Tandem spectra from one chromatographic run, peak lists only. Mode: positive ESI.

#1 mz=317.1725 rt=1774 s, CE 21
mz_values = np.array([89.0128, 95.0511, 102.1278, 228.9303, 287.2764, 317.1725])
intensity_values = np.array([36, 37, 100, 36, 36, 70])

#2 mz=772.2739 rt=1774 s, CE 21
mz_values = np.array([125.1384, 140.0788, 251.1202, 280.3168, 360.7221, 696.1408])
intensity_values = np.array([76, 84, 83, 93, 81, 100])

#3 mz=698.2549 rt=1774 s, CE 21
mz_values = np.array([80.0025, 221.0844, 225.0425, 239.0950, 295.1028, 299.0621, 349.2881, 369.1226, 466.7915, 698.2542])
intensity_values = np.array([22, 56, 25, 39, 45, 38, 20, 49, 24, 100])

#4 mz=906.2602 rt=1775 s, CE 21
mz_values = np.array([103.1308, 176.1198, 285.0042, 299.0622, 330.7283, 355.0687, 429.0864, 723.5742, 906.2589])
intensity_values = np.array([17, 15, 15, 17, 14, 17, 17, 17, 100])

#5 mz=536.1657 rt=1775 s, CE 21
mz_values = np.array([203.0853, 222.0740, 266.0024, 271.8614, 415.0368, 460.7067, 536.1645])
intensity_values = np.array([100, 14, 13, 13, 19, 13, 38])

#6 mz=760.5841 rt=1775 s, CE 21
mz_values = np.array([149.0449, 203.0864, 281.0514, 299.0622, 301.0582, 355.0706, 359.0290, 417.0350, 431.0860, 760.5853])
intensity_values = np.array([23, 100, 33, 60, 27, 31, 28, 37, 31, 54])

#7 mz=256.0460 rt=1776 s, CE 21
mz_values = np.array([77.9384, 80.0470, 194.0091, 203.0851, 256.0461])
intensity_values = np.array([8, 7, 61, 38, 100])

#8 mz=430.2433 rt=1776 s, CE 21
mz_values = np.array([57.0195, 70.9582, 77.0493, 91.0508, 98.9842, 158.9640, 185.9654, 334.6507, 360.0285, 430.2409])
intensity_values = np.array([41, 36, 50, 37, 58, 100, 38, 41, 56, 61])

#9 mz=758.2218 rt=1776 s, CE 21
mz_values = np.array([167.0555, 239.0951, 281.0508, 299.0617, 355.0699, 359.0282, 415.0369, 429.0883, 503.1076, 758.2217])
intensity_values = np.array([7, 8, 13, 30, 12, 26, 12, 15, 11, 100])

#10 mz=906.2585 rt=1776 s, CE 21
mz_values = np.array([139.9062, 223.8045, 443.0682, 594.5304, 752.3995])
intensity_values = np.array([97, 85, 88, 94, 100])

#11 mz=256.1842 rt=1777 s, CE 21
mz_values = np.array([63.0187, 194.0094, 256.1842])
intensity_values = np.array([2, 12, 100])

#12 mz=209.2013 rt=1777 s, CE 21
mz_values = np.array([62.9241, 69.0261, 115.0480, 154.8576, 203.0854, 209.2011])
intensity_values = np.array([2, 3, 2, 2, 13, 100])

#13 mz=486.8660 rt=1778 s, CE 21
mz_values = np.array([80.9432, 116.1410, 203.0854, 220.1926, 291.8084, 387.7969])
intensity_values = np.array([20, 16, 100, 18, 21, 21])

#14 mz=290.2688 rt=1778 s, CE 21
mz_values = np.array([71.0865, 103.9010, 200.9382, 203.0854, 266.1888, 290.2684])
intensity_values = np.array([14, 15, 14, 100, 14, 62])

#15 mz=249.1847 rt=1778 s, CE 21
mz_values = np.array([59.9563, 153.1496, 249.1846])
intensity_values = np.array([17, 20, 100])

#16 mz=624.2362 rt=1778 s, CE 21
mz_values = np.array([159.8685, 221.0853, 239.0951, 295.1043, 317.3404, 344.1050, 369.1219, 392.6512, 435.2678, 624.2358])
intensity_values = np.array([24, 29, 40, 30, 24, 24, 25, 28, 27, 100])

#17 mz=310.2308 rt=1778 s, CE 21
mz_values = np.array([93.0951, 125.1075, 162.1320, 179.8894, 203.0849, 204.7858, 207.1855, 242.0907, 310.2306])
intensity_values = np.array([14, 17, 14, 12, 100, 15, 33, 14, 91])

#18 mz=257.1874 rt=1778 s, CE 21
mz_values = np.array([134.0493, 194.1006, 257.1881])
intensity_values = np.array([14, 15, 100])

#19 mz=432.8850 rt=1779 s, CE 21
mz_values = np.array([61.0066, 98.9844, 111.9996, 410.1632, 432.8841])
intensity_values = np.array([64, 100, 69, 76, 69])

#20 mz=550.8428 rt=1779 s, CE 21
mz_values = np.array([85.0856, 160.8614, 267.9980, 274.8256, 295.2318, 543.2952])
intensity_values = np.array([89, 80, 87, 79, 100, 88])

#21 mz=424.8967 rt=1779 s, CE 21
mz_values = np.array([73.9674, 91.9990, 118.8585, 120.1203, 150.0082, 157.0698, 158.9640, 181.9276, 424.8954])
intensity_values = np.array([14, 14, 14, 15, 14, 15, 100, 13, 36])

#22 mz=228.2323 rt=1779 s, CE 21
mz_values = np.array([52.0703, 88.0528, 124.0944, 157.9769, 228.2322])
intensity_values = np.array([8, 8, 7, 7, 100])

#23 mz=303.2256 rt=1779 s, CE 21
mz_values = np.array([59.4054, 64.3176, 69.8393, 74.3727, 80.7409, 80.9961, 102.1278, 151.7097, 228.3051, 254.7401])
intensity_values = np.array([40, 38, 47, 42, 41, 37, 100, 41, 39, 36])

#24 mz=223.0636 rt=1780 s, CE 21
mz_values = np.array([68.9050, 111.8996, 141.0654, 149.0235, 150.9856, 154.2023, 203.0857, 223.0639])
intensity_values = np.array([16, 18, 16, 29, 17, 19, 100, 100])

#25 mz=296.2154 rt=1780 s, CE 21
mz_values = np.array([90.9768, 125.1074, 185.9727, 189.8857, 207.1858, 296.2155])
intensity_values = np.array([14, 18, 5, 5, 44, 100])

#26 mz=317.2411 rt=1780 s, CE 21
mz_values = np.array([85.9935, 102.1277, 120.9951, 121.1454, 122.8520, 214.0753, 260.2818, 288.2520, 298.1471, 306.2790])
intensity_values = np.array([37, 100, 36, 32, 37, 38, 32, 31, 36, 36])

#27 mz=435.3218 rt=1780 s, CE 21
mz_values = np.array([142.9512, 154.1530, 203.0851, 220.1023])
intensity_values = np.array([18, 18, 100, 18])

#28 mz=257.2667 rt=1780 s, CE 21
mz_values = np.array([51.3742, 56.3401, 65.7907, 74.3133, 75.5172, 80.7760, 88.7364, 93.8222, 126.9744, 257.2672])
intensity_values = np.array([10, 11, 10, 9, 10, 9, 10, 9, 9, 100])

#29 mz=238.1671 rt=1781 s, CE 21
mz_values = np.array([131.0856, 132.0889, 198.9827, 238.1669])
intensity_values = np.array([18, 21, 7, 100])

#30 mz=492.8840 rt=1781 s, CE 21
mz_values = np.array([68.9744, 84.9203, 102.1276, 114.0652, 132.0641, 151.1337, 158.9637, 317.2841, 356.9097, 492.8833])
intensity_values = np.array([7, 8, 100, 7, 8, 7, 19, 8, 9, 19])

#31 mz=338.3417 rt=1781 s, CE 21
mz_values = np.array([78.8852, 91.1253, 110.0393, 338.3419])
intensity_values = np.array([10, 10, 9, 100])

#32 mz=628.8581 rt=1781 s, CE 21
mz_values = np.array([71.8870, 90.1020, 119.8663, 135.9823, 152.0041, 158.9641, 239.1163, 262.0932, 300.1239, 324.3441])
intensity_values = np.array([70, 77, 96, 79, 75, 100, 76, 89, 72, 69])

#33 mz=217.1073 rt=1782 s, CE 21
mz_values = np.array([106.8465, 155.0704, 173.0808, 199.0966, 217.1061])
intensity_values = np.array([5, 18, 26, 7, 100])

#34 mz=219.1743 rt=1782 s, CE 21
mz_values = np.array([117.1567, 202.2198, 203.0857, 219.1742])
intensity_values = np.array([8, 8, 36, 100])

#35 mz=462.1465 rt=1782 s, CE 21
mz_values = np.array([88.0905, 96.0864, 107.8863, 127.1569, 202.0777, 203.9887, 313.9385, 396.8584, 457.7719])
intensity_values = np.array([13, 15, 12, 13, 100, 13, 16, 14, 17])

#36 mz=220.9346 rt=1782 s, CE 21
mz_values = np.array([90.9767, 122.1531, 202.0773, 203.0858])
intensity_values = np.array([79, 18, 100, 19])

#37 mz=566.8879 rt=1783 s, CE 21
mz_values = np.array([85.0097, 195.8802, 202.0777, 267.0340])
intensity_values = np.array([16, 18, 100, 21])

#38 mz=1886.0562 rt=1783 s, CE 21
mz_values = np.array([165.0646, 193.5421, 202.0778, 203.5874, 348.4544, 389.0718, 1192.6774, 1357.0785])
intensity_values = np.array([16, 20, 100, 17, 16, 17, 21, 20])

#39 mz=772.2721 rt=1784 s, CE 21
mz_values = np.array([202.0779, 486.6658, 591.3472, 768.0735, 772.2726])
intensity_values = np.array([100, 30, 23, 21, 41])

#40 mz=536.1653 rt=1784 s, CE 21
mz_values = np.array([167.9111, 190.0223, 202.0775, 299.0614, 302.2243, 342.2876, 428.8737, 536.1633])
intensity_values = np.array([19, 18, 100, 43, 19, 21, 18, 73])

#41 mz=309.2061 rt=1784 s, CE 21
mz_values = np.array([69.0752, 95.0002, 139.0062, 202.0775, 203.0825, 255.0413, 309.2051])
intensity_values = np.array([17, 17, 18, 100, 23, 17, 33])

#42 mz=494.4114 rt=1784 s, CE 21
mz_values = np.array([60.0438, 63.0214, 63.9610, 107.8695, 119.1255, 202.0776, 203.0851, 316.7419, 365.0949])
intensity_values = np.array([19, 15, 14, 15, 15, 100, 26, 15, 18])

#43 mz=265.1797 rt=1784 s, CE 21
mz_values = np.array([52.9164, 202.0775, 203.0843, 254.1721, 265.1797])
intensity_values = np.array([15, 100, 18, 15, 51])

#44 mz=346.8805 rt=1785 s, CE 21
mz_values = np.array([53.9253, 58.8956, 60.0245, 61.9060, 80.9479, 127.9655, 164.9733, 202.0776, 203.0845, 291.0947])
intensity_values = np.array([20, 24, 18, 22, 50, 21, 22, 100, 20, 22])

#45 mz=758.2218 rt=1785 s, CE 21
mz_values = np.array([149.0450, 225.0428, 281.0514, 299.0616, 355.0701, 359.0273, 415.0370, 429.0878, 503.1064, 758.2209])
intensity_values = np.array([9, 8, 13, 33, 15, 15, 18, 13, 13, 100])

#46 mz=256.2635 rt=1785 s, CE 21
mz_values = np.array([194.0094, 256.2634])
intensity_values = np.array([13, 100])

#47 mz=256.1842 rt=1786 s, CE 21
mz_values = np.array([81.9082, 111.0214, 168.1280, 194.0094, 256.1843])
intensity_values = np.array([2, 2, 1, 15, 100])

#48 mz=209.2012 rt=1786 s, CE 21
mz_values = np.array([140.0685, 149.0229, 150.9711, 203.0854, 209.2011])
intensity_values = np.array([2, 3, 2, 15, 100])

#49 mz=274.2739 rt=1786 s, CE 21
mz_values = np.array([63.4724, 70.6809, 111.2917, 130.4678, 145.5060, 170.4100, 235.5452, 266.5202, 268.6781, 274.2745])
intensity_values = np.array([9, 10, 10, 10, 10, 13, 9, 10, 10, 100])

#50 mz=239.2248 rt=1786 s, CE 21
mz_values = np.array([89.1123, 102.1281, 138.8900, 143.9502, 144.9115, 158.1919, 209.1396])
intensity_values = np.array([52, 100, 45, 46, 47, 45, 47])

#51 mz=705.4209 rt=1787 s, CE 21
mz_values = np.array([125.0964, 212.0128, 228.1133, 277.2819, 303.7855, 380.4038])
intensity_values = np.array([84, 99, 97, 91, 100, 92])

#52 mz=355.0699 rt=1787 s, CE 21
mz_values = np.array([63.9312, 73.0468, 245.1348, 285.0102, 355.0698])
intensity_values = np.array([7, 13, 7, 22, 100])

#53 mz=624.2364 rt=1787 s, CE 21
mz_values = np.array([77.0148, 103.0468, 159.1902, 221.0843, 239.0942, 591.2202, 624.2363])
intensity_values = np.array([32, 29, 27, 57, 66, 28, 100])

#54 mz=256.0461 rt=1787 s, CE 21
mz_values = np.array([102.0417, 194.0093, 256.0459])
intensity_values = np.array([8, 64, 100])

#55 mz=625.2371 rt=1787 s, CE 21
mz_values = np.array([106.9899, 108.8741, 180.2026, 188.9976, 203.0855, 278.9555, 288.0837, 365.1413, 366.7909, 625.2384])
intensity_values = np.array([16, 19, 17, 17, 100, 16, 19, 20, 17, 27])

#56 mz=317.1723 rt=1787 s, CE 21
mz_values = np.array([50.0224, 102.1277, 149.0637, 160.0545, 203.0853, 317.1723])
intensity_values = np.array([20, 84, 25, 22, 100, 58])

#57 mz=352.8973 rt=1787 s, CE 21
mz_values = np.array([66.0397, 70.9287, 89.8654, 107.0811, 143.1105, 177.9326, 259.7684])
intensity_values = np.array([100, 88, 82, 90, 97, 85, 76])

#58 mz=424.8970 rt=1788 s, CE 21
mz_values = np.array([90.9767, 108.1167, 158.9641, 175.1548, 203.0850, 205.0674, 216.9355, 288.9211, 316.2266, 424.8967])
intensity_values = np.array([22, 17, 53, 16, 100, 15, 17, 23, 15, 61])

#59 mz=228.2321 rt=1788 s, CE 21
mz_values = np.array([54.0234, 56.9261, 79.0062, 116.9447, 228.2322])
intensity_values = np.array([8, 9, 7, 7, 100])

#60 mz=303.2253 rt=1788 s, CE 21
mz_values = np.array([102.1277, 103.8574, 116.9890, 196.1878, 203.0859, 205.1110])
intensity_values = np.array([40, 14, 16, 17, 100, 14])

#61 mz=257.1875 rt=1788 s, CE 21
mz_values = np.array([52.4499, 54.7690, 56.5878, 66.8558, 75.7343, 89.5154, 162.4268, 174.6740, 199.4331, 257.1873])
intensity_values = np.array([10, 11, 11, 10, 10, 10, 10, 11, 11, 100])

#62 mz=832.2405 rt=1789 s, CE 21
mz_values = np.array([167.0557, 204.9081, 239.0952, 259.1917, 281.0507, 299.0619, 355.0697, 415.0366, 429.0868, 832.2400])
intensity_values = np.array([6, 6, 9, 7, 7, 22, 58, 12, 6, 100])

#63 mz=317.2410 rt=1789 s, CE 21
mz_values = np.array([102.1277, 229.8178, 299.1618])
intensity_values = np.array([100, 21, 18])

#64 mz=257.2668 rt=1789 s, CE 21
mz_values = np.array([72.9179, 98.8827, 117.0373, 171.9236, 225.8302, 225.8437, 257.2666])
intensity_values = np.array([10, 9, 8, 8, 8, 7, 100])

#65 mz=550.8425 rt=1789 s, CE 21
mz_values = np.array([71.8888, 79.9801, 203.0859, 206.1985, 210.1446, 263.1772, 312.6792, 547.5284])
intensity_values = np.array([15, 16, 100, 15, 17, 15, 14, 17])

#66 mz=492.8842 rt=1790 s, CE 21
mz_values = np.array([102.1278, 112.0692, 129.8580, 158.9639, 203.0851, 445.1250, 492.8855])
intensity_values = np.array([100, 8, 9, 28, 47, 8, 12])

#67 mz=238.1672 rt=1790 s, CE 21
mz_values = np.array([66.9281, 101.9929, 131.0859, 132.0888, 238.1670])
intensity_values = np.array([6, 6, 9, 18, 100])

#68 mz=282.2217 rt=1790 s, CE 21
mz_values = np.array([82.9402, 85.0385, 85.9667, 90.9766, 282.2223])
intensity_values = np.array([18, 19, 20, 32, 100])

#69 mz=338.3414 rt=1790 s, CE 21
mz_values = np.array([51.9069, 74.9073, 154.8175, 324.1129, 338.3415])
intensity_values = np.array([11, 10, 12, 11, 100])

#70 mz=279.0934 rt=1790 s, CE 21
mz_values = np.array([80.9479, 143.0273, 149.0231, 164.8572, 167.0340, 182.8160, 185.1063, 276.0854, 279.0928])
intensity_values = np.array([10, 9, 100, 9, 21, 9, 8, 10, 61])

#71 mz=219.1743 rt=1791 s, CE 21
mz_values = np.array([53.9998, 75.9837, 84.9129, 219.1741])
intensity_values = np.array([8, 7, 8, 100])

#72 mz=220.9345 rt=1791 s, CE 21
mz_values = np.array([49.9919, 56.0831, 67.9732, 83.9649, 90.9768, 145.0018, 148.8229, 203.0852])
intensity_values = np.array([19, 15, 19, 19, 62, 21, 20, 100])

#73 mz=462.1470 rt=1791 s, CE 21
mz_values = np.array([53.8982, 96.8682, 203.0849, 229.7665, 269.0641, 419.8496])
intensity_values = np.array([16, 17, 100, 17, 17, 20])

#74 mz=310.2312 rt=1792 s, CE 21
mz_values = np.array([62.8927, 65.9197, 105.9952, 125.1071, 207.1856, 213.9960, 253.9968, 254.0145, 310.2305])
intensity_values = np.array([19, 16, 20, 41, 54, 15, 17, 15, 100])

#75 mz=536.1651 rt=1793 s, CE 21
mz_values = np.array([121.9458, 155.8377, 250.1835, 250.2010, 265.8265, 299.0625, 385.1874, 536.1644])
intensity_values = np.array([22, 21, 20, 21, 21, 36, 23, 100])

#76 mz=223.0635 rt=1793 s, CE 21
mz_values = np.array([54.9387, 120.0837, 173.0716, 223.0637])
intensity_values = np.array([13, 14, 13, 100])

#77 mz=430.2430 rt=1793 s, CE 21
mz_values = np.array([97.9227, 98.9841, 158.9637, 309.7551, 346.6800, 430.2425])
intensity_values = np.array([40, 66, 100, 41, 42, 98])

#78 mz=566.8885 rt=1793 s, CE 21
mz_values = np.array([60.0832, 85.0713, 112.9985, 186.1501, 257.7400, 270.3134, 290.8356, 329.1877, 467.4463])
intensity_values = np.array([72, 83, 76, 100, 96, 87, 83, 89, 85])

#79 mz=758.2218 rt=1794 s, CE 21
mz_values = np.array([167.0553, 239.0954, 281.0513, 299.0615, 355.0692, 359.0280, 415.0360, 429.0901, 503.1063, 758.2213])
intensity_values = np.array([7, 6, 13, 34, 11, 12, 14, 11, 8, 100])

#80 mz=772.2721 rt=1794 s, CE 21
mz_values = np.array([85.2267, 92.3706, 154.3694, 203.0853, 276.5821, 315.6675, 335.5440, 341.4953, 772.2739])
intensity_values = np.array([20, 20, 20, 100, 22, 20, 21, 19, 24])

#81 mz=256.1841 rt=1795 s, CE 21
mz_values = np.array([66.0500, 120.0570, 123.0840, 194.0092, 203.0856, 239.0741, 256.1842])
intensity_values = np.array([1, 1, 2, 12, 11, 1, 100])

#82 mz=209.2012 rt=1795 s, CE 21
mz_values = np.array([63.0297, 63.8904, 162.1266, 209.2012])
intensity_values = np.array([2, 2, 2, 100])

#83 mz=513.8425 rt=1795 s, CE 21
mz_values = np.array([100.9000, 179.0942, 202.0775, 203.0853, 357.1227, 426.2523, 511.5922])
intensity_values = np.array([17, 14, 100, 28, 15, 16, 17])

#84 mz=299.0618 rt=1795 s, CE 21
mz_values = np.array([70.0734, 84.9899, 105.9392, 202.0778, 299.0620])
intensity_values = np.array([19, 19, 19, 100, 32])

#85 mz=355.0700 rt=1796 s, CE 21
mz_values = np.array([68.0970, 73.0469, 155.9494, 164.9655, 196.9012, 202.0776, 203.0853, 207.9734, 285.0082, 355.0700])
intensity_values = np.array([8, 19, 8, 8, 7, 42, 10, 8, 14, 100])

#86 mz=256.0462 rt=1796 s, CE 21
mz_values = np.array([194.0095, 202.0777, 203.0814, 256.0462])
intensity_values = np.array([61, 45, 9, 100])

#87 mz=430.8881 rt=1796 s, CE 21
mz_values = np.array([98.9844, 107.9429, 135.1279, 158.9640, 202.0777, 203.0856, 208.0271, 208.9531, 263.9429, 430.8845])
intensity_values = np.array([42, 25, 25, 47, 100, 38, 28, 56, 26, 31])

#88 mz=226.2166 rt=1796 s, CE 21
mz_values = np.array([90.9766, 154.1588, 158.9639, 202.0778, 213.2189, 218.2298, 226.2167])
intensity_values = np.array([26, 19, 16, 70, 12, 11, 100])

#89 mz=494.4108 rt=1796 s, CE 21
mz_values = np.array([69.9740, 152.1700, 202.0780, 203.0839, 334.6918, 340.3830, 478.6831])
intensity_values = np.array([19, 18, 100, 20, 19, 24, 20])

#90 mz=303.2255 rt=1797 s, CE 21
mz_values = np.array([85.9003, 102.1279, 122.9578, 202.0775, 203.0809])
intensity_values = np.array([20, 46, 21, 100, 23])

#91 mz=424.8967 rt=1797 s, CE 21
mz_values = np.array([158.9643, 201.0137, 202.0777, 288.9214, 400.8852, 424.8951])
intensity_values = np.array([78, 18, 100, 16, 19, 29])

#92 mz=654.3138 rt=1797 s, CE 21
mz_values = np.array([121.1250, 141.9841, 202.0778, 450.1629])
intensity_values = np.array([20, 17, 100, 19])

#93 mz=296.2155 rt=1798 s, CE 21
mz_values = np.array([52.9520, 90.9768, 111.9551, 125.1075, 207.1855, 270.7011, 296.2159])
intensity_values = np.array([5, 23, 5, 19, 45, 6, 100])

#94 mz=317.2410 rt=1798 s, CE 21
mz_values = np.array([52.9218, 57.9251, 67.9808, 85.9132, 102.1278])
intensity_values = np.array([28, 21, 27, 24, 100])

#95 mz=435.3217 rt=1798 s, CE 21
mz_values = np.array([50.6855, 57.7916, 57.8801, 71.1615, 79.8097, 86.1259, 95.9166, 96.8479, 101.3046, 226.2645])
intensity_values = np.array([89, 98, 91, 98, 89, 91, 100, 96, 92, 94])

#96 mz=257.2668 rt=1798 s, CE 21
mz_values = np.array([59.0344, 175.2208, 176.7894, 202.1565, 203.0852, 257.2670])
intensity_values = np.array([6, 7, 7, 6, 50, 100])

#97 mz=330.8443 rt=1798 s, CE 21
mz_values = np.array([67.4430, 74.3401, 75.8803, 82.7795, 91.3416, 124.8177, 156.5406, 274.3745, 276.0270, 330.8449])
intensity_values = np.array([87, 78, 77, 77, 74, 78, 72, 73, 78, 100])

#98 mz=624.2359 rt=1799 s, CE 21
mz_values = np.array([76.0786, 92.0202, 127.1199, 221.0848, 222.8627, 239.0956, 251.8202, 311.0648, 607.2109, 624.2349])
intensity_values = np.array([28, 29, 28, 43, 28, 37, 40, 31, 37, 100])

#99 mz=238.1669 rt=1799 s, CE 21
mz_values = np.array([95.9447, 123.8988, 131.0857, 131.8324, 132.0889, 169.9039, 174.9719, 193.9216, 216.0441, 238.1671])
intensity_values = np.array([6, 7, 18, 7, 7, 7, 7, 7, 6, 100])

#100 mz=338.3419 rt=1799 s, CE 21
mz_values = np.array([61.5763, 62.9478, 73.6265, 89.8429, 118.4787, 120.0251, 187.5557, 242.3525, 274.3775, 338.3422])
intensity_values = np.array([11, 11, 11, 11, 11, 12, 11, 10, 10, 100])

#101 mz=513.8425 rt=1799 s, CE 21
mz_values = np.array([54.8543, 81.4274, 161.6439, 238.6049, 303.9573, 403.2890, 411.8272])
intensity_values = np.array([69, 86, 90, 70, 89, 88, 100])

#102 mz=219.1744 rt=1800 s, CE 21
mz_values = np.array([55.0005, 172.2019, 178.9309, 219.1742])
intensity_values = np.array([6, 6, 7, 100])

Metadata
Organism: Homo sapiens; human cytomegalovirus
MS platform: Thermo Orbitrap Exploris 240
Study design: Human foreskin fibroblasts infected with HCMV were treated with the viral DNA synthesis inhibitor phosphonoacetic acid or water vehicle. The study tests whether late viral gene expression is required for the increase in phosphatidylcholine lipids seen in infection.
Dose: 100 ug/mL
Material: cultured primary fibroblast cells
Treatment: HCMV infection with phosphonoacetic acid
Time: 72 hours post infection
Method: positive mode, reversed phase C18
Strain: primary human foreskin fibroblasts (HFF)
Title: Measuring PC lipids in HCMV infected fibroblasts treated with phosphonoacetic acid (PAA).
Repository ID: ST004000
